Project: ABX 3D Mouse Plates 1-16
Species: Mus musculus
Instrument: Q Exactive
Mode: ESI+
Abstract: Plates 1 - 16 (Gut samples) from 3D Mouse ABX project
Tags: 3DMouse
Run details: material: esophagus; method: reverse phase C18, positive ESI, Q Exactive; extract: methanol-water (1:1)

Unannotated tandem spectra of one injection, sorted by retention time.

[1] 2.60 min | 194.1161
194.1174   100 / 188.9252   13 / 170.9142   5 / 135.0442   56 / 107.0494   1 / 58.0657   16

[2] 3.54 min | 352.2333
352.2331   85 / 292.1996   100 / 249.1949   37 / 155.9290   7 / 95.0696   6

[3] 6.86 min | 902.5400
184.0742   100 / 153.0026   7 / 104.1071   28 / 86.0968   32

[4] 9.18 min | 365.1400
365.1367   100 / 344.8819   7 / 302.2100   8 / 263.0786   7 / 212.8274   6 / 186.0764   12 / 144.0662   14 / 138.0552   10 / 127.9483   7 / 126.0549   9

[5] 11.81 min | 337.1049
337.1056   100 / 308.9011   27 / 236.8831   5 / 218.8697   37 / 204.8901   16 / 90.9073   4 / 78.0351   4

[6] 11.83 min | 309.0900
309.0870   6 / 269.0381   4 / 268.0625   100 / 262.8839   6 / 257.8775   6 / 230.8694   5 / 229.0155   15 / 228.0206   5 / 227.0364   7 / 220.8843   7 / 180.2127   3 / 138.9927   4 / 95.1332   3 / 90.9770   15
